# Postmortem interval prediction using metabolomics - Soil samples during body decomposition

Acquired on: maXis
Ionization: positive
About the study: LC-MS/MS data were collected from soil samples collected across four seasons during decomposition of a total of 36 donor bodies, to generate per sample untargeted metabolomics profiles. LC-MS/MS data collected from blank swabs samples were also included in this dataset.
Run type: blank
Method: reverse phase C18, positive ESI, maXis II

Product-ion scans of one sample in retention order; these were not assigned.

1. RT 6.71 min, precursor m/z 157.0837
157.083 100,
142.888 15,
90.979 11

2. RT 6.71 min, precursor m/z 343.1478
163.075 100,
105.035 27,
164.080 15,
165.083 6,
163.007 5,
340.993 5,
341.228 5,
225.150 5,
341.297 4,
275.905 4,
341.085 4

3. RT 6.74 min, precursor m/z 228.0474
149.050 100

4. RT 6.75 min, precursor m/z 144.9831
144.986 100,
121.966 93,
123.967 11,
114.957 10,
122.047 4

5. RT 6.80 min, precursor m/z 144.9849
144.985 100,
121.967 39,
131.962 5,
85.028 2,
121.884 1

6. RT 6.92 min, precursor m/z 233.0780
233.073 100

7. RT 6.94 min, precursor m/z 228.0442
228.045 100,
224.037 12,
149.063 9

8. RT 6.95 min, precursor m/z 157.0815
157.084 100,
93.058 14,
90.960 9

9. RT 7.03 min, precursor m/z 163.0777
163.076 100,
105.017 19,
105.037 15

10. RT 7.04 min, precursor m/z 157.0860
157.085 100,
109.106 8,
98.658 5

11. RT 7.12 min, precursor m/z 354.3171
354.317 100,
331.303 72,
99.065 28,
333.311 22,
333.288 17,
331.212 16,
313.288 15,
338.339 14,
332.306 13,
118.036 13,
141.091 12,
167.113 12,
273.148 11,
175.158 11

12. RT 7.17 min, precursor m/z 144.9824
144.985 100,
121.965 68,
103.955 13,
131.966 9,
123.947 8

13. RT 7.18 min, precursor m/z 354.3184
331.294 100,
354.317 82,
117.073 22,
313.292 11,
230.130 11,
222.049 10,
314.301 9,
120.044 9,
132.010 8,
172.077 7,
313.267 7,
350.315 7,
113.082 6,
153.075 6

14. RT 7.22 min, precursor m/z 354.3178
354.323 100,
331.296 40,
257.232 25,
313.293 24,
350.309 23,
332.320 21,
314.302 18,
332.287 17,
131.090 16,
283.248 15,
99.057 13,
331.213 13,
350.338 12,
205.161 11

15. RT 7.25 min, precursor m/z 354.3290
354.325 100,
331.307 61,
332.307 21,
313.288 15,
332.269 12,
331.267 10,
233.077 8,
113.062 8,
325.941 6,
349.318 6,
350.344 5,
241.204 5,
77.008 5,
352.204 5

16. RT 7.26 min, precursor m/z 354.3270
331.311 100,
354.325 78,
313.298 20,
332.310 15,
332.288 15,
111.068 10,
147.096 10,
121.073 9,
117.081 9,
233.198 9,
253.300 9,
331.201 9,
173.121 8,
314.289 8

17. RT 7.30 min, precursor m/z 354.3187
331.304 100,
354.319 75,
332.306 16,
255.152 9,
253.287 9,
313.297 8,
333.258 8,
177.052 8,
222.053 8,
117.069 8,
193.186 7,
226.935 7,
148.086 7,
295.296 7

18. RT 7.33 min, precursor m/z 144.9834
121.968 100,
131.961 19

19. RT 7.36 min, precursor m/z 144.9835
144.987 100,
121.969 31,
103.939 5,
131.971 3

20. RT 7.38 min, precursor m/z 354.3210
354.320 100,
331.300 71,
332.313 25,
313.295 24,
95.015 11,
113.031 11,
313.213 10,
349.299 9,
296.266 9,
233.116 8,
99.061 8,
131.095 8,
115.056 8,
216.926 8

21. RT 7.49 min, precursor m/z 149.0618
149.062 100,
105.030 15

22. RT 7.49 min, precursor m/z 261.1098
168.724 100

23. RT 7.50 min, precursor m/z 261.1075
261.105 100,
244.127 6

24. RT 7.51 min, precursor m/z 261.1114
261.110 100,
261.077 33,
261.146 12,
261.032 8,
261.258 3

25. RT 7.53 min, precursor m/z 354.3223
331.309 100,
313.289 38,
332.299 36,
313.270 23,
349.308 21,
194.204 15,
314.291 14,
336.315 14,
261.216 13,
196.139 13,
333.277 13,
349.159 13,
116.058 13,
303.276 13

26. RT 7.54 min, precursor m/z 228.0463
228.044 100,
107.969 13,
163.858 10

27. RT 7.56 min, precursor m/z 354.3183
331.299 100,
117.075 38,
313.298 30,
332.313 23,
263.221 14,
332.269 12,
131.085 11,
303.236 11,
349.293 11,
311.266 10,
349.324 10,
350.297 10,
261.217 10,
326.367 9

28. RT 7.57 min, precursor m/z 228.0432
228.043 100,
135.120 9,
114.061 9,
115.113 9,
109.087 9,
209.190 9,
88.077 8,
158.959 7,
211.053 6,
158.944 5,
109.123 2

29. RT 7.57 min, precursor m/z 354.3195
354.319 100,
331.303 96,
313.290 22,
332.310 15,
297.279 12,
99.062 11,
331.215 11,
349.311 10,
222.046 10,
121.063 9,
268.208 9,
77.000 9,
177.109 8,
211.171 8

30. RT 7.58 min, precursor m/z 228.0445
228.045 100,
103.086 11,
211.029 7,
105.038 7,
158.958 7

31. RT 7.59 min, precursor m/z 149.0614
149.061 100,
105.036 30,
124.966 15,
105.021 7,
106.041 7

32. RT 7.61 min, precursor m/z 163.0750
163.076 100,
105.038 11

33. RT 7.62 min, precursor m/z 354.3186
354.322 100,
331.310 93,
131.090 21,
99.039 17,
313.312 16,
332.312 15,
313.288 15,
77.001 13,
118.080 11,
217.076 10,
95.017 10,
331.217 10,
349.286 8,
240.183 8

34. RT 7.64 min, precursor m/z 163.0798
105.027 100,
161.044 47

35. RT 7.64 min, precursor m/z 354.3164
331.301 100,
332.300 29,
349.317 15,
313.293 14,
85.021 13,
333.286 12,
77.004 11,
113.075 10,
95.017 9,
161.088 9,
165.099 8,
222.047 8,
331.236 8,
314.300 8

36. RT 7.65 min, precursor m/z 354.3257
354.322 100,
331.308 66,
313.304 18,
332.316 18,
349.319 11,
269.240 11,
101.047 9,
117.074 9,
329.269 8,
131.093 8,
159.125 8,
233.081 7,
314.316 7,
141.114 7

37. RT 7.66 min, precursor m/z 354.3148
331.303 100,
354.320 71,
313.294 18,
332.307 18,
314.287 16,
295.290 11,
95.017 8,
113.081 8,
131.079 8,
145.096 8,
217.200 8,
79.023 7,
99.067 7,
101.045 7

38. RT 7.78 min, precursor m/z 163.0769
163.076 100,
106.276 8

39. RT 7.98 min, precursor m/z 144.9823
121.969 100,
144.982 41

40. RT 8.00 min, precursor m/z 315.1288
149.065 100,
149.042 22,
150.069 21,
105.035 18,
243.194 11,
80.948 9,
295.222 8,
313.251 5,
273.769 5,
256.791 4,
216.902 3

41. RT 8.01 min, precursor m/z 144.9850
144.984 100,
121.965 33,
122.981 11,
122.965 7

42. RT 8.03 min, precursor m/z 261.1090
261.111 100,
215.155 4

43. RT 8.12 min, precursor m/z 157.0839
157.085 100,
157.149 3

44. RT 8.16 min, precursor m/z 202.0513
202.051 100,
82.944 12

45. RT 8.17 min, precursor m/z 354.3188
354.322 100,
331.304 74,
332.299 20,
95.020 19,
313.296 18,
117.080 11,
332.258 10,
131.069 10,
314.287 9,
350.282 8,
271.184 7,
181.128 7,
225.211 7,
233.071 6

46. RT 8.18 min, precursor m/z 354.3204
354.325 100,
331.301 89,
332.300 11,
331.239 10,
97.040 9,
333.295 9,
349.319 7,
313.284 7,
350.290 7,
331.189 7,
131.091 6,
216.941 6,
107.057 6,
145.096 5

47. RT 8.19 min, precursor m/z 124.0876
124.088 100,
83.896 2

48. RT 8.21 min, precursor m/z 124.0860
124.086 100,
123.962 12,
123.078 7,
124.001 6

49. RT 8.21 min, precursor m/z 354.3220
331.308 100,
332.313 24,
313.292 21,
147.087 13,
96.017 13,
107.953 10,
99.062 10,
97.049 10,
131.090 9,
87.007 8,
117.075 8,
226.961 8,
229.198 7,
237.196 7

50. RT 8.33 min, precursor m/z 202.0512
173.050 100,
183.105 44

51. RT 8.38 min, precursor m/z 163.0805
163.079 100,
105.021 26

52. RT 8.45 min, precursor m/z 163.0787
163.077 100,
105.034 16

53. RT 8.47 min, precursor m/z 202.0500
202.048 100,
89.032 19,
85.022 13,
80.940 11,
171.001 8

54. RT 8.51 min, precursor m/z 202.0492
159.066 100,
164.902 74,
159.046 73

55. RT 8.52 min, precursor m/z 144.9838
121.967 100,
131.962 32,
103.955 9,
131.939 7,
122.917 4,
123.148 4

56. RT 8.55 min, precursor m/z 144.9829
144.981 100,
121.970 51,
121.946 23,
131.962 22,
103.954 8

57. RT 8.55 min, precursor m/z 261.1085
261.105 100,
243.123 14

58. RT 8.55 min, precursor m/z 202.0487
202.053 100,
82.944 14

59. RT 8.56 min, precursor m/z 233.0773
233.082 100,
233.038 19,
233.194 6,
233.015 5,
232.112 2

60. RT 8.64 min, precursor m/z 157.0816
157.086 100

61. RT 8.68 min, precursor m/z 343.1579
163.075 100,
105.030 20,
341.049 17,
341.204 15,
105.004 13,
164.070 11,
284.984 11,
223.056 6,
303.831 6,
227.288 4

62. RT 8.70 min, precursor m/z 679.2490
365.134 100,
337.104 60,
366.136 17,
338.104 10,
367.143 5,
243.103 2

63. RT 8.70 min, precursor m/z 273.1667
273.166 100,
236.205 9

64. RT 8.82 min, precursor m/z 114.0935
114.093 100,
114.030 14,
114.064 8,
114.160 4

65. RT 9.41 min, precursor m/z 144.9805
144.978 100,
121.957 59,
103.952 18,
131.965 7,
117.974 6,
133.949 5,
133.934 4,
123.951 2

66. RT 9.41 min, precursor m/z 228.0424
228.041 100,
170.073 6,
193.081 4

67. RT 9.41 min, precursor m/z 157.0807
157.081 100,
112.079 10

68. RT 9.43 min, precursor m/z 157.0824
157.083 100,
157.054 12

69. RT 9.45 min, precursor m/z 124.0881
124.089 100,
84.053 9

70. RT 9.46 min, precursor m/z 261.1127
243.081 100,
259.154 92

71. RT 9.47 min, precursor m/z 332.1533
149.064 100,
330.216 29,
173.129 27,
150.035 21,
105.035 19,
267.161 17,
330.186 16,
315.111 12

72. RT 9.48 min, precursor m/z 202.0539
202.054 100,
174.994 10,
182.038 6

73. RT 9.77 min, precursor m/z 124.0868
124.090 100,
105.948 14,
83.021 9

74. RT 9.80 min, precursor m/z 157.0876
157.086 100,
90.979 13

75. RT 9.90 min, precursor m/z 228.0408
158.963 100,
90.973 26,
182.895 21,
113.027 20,
109.973 19

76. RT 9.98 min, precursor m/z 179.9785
157.976 100,
175.982 54,
151.944 27,
158.959 25,
129.982 25,
171.970 25,
129.968 22,
140.964 22,
84.962 21,
81.069 21,
159.973 21,
139.965 19,
145.966 18,
120.975 18
